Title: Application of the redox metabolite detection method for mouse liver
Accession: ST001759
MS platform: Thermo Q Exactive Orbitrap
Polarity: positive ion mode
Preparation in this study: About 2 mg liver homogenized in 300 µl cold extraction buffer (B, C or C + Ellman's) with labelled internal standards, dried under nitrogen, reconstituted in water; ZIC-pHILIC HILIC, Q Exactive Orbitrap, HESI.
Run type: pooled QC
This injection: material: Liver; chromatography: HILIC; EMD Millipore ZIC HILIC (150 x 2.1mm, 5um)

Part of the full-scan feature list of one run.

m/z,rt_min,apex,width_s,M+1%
332.999,9.05,3.5e4,100,-
231.093,9.05,3.3e4,15,-
386.025,9.05,3.0e4,10,-
222.112,9.05,3.0e4,66,-
127.075,9.05,2.9e4,48,-
435.979,9.05,2.8e4,15,-
138.055,9.05,2.2e4,13,-
398.020,9.08,6.3e4,15,-
695.132,9.08,6.0e4,13,-
256.012,9.08,5.9e4,26,-
97.028,9.08,4.4e4,7,-
532.088,9.08,4.1e4,10,-
367.149,9.08,3.7e4,7,-
174.040,9.08,3.1e4,17,-
464.143,9.08,2.3e4,19,-
598.099,9.10,6.1e4,13,-
723.112,9.10,5.7e4,9,-
281.061,9.10,5.5e4,26,-
516.033,9.10,5.1e4,18,-
206.067,9.10,4.5e4,151,-
101.107,9.10,4.3e4,50,-
648.061,9.10,4.0e4,12,-
730.110,9.10,3.3e4,15,-
817.039,9.10,3.1e4,10,-
190.118,9.10,2.8e4,10,-
449.050,9.13,6.5e4,15,-
626.079,9.13,6.2e4,10,-
324.023,9.13,5.1e4,16,-
824.093,9.13,4.2e4,7,-
449.037,9.13,4.1e4,12,-
150.000,9.13,3.9e4,19,-
229.118,9.13,3.4e4,18,-
115.075,9.13,3.1e4,98,-
127.112,9.13,2.9e4,39,-
345.078,9.15,5.1e4,17,-
469.046,9.15,5.0e4,21,-
253.032,9.15,4.8e4,13,-
127.019,9.15,4.3e4,21,-
163.978,9.15,4.0e4,15,-
614.482,9.15,3.2e4,53,-
103.956,9.15,2.9e4,71,-
157.170,9.15,2.8e4,57,-
111.117,9.15,2.5e4,15,-
131.047,9.18,5.6e4,18,-
156.138,9.18,5.2e4,103,-
186.185,9.18,4.1e4,125,-
486.997,9.18,3.9e4,11,-
458.100,9.18,3.9e4,12,-
177.055,9.18,3.8e4,438,-
314.032,9.18,2.9e4,12,-
157.134,9.18,2.9e4,53,-
173.154,9.18,2.8e4,59,-
400.305,9.18,2.7e4,56,-
471.032,9.20,4.7e4,23,-
110.027,9.20,4.2e4,18,-
310.038,9.20,4.0e4,11,-
101.060,9.20,3.9e4,65,-
361.982,9.20,3.1e4,12,-
178.131,9.20,2.7e4,70,-
159.157,9.20,2.4e4,35,-
164.136,9.20,2.3e4,53,-
102.055,9.23,6.1e4,24,-
147.084,9.23,4.7e4,11,-
204.995,9.23,4.0e4,21,-
332.005,9.23,3.3e4,159,-
431.384,9.23,3.0e4,72,-
171.982,9.23,3.0e4,9,-
135.080,9.23,2.8e4,47,-
316.054,9.25,6.2e4,11,-
147.096,9.25,6.2e4,15,-
230.044,9.25,5.6e4,21,-
367.999,9.25,5.3e4,14,-
185.960,9.25,4.8e4,20,-
155.118,9.25,4.4e4,78,-
75.093,9.25,3.8e4,112,-
463.978,9.25,3.3e4,11,-
236.113,9.25,3.2e4,64,-
235.129,9.25,3.2e4,11,-
107.070,9.25,2.9e4,77,-
164.128,9.25,2.9e4,17,-
125.037,9.25,2.8e4,8,-
154.086,9.25,2.4e4,53,-
473.103,9.25,2.0e4,12,-
74.079,9.25,1.8e4,21,-
172.060,9.28,5.7e4,14,-
811.112,9.28,5.2e4,9,-
73.790,9.28,4.9e4,15,-
428.036,9.28,4.0e4,12,-
338.036,9.28,3.8e4,6,-
73.789,9.28,3.2e4,15,-
789.129,9.28,3.0e4,6,-
708.487,9.28,2.8e4,47,-
272.171,9.28,2.5e4,12,-
181.122,9.28,2.4e4,47,-
79.021,9.28,1.8e4,23,-
82.014,9.30,4.2e4,437,-
178.059,9.30,4.1e4,18,-
244.988,9.30,3.7e4,12,-
235.080,9.30,3.0e4,14,-
220.177,9.30,2.9e4,74,-
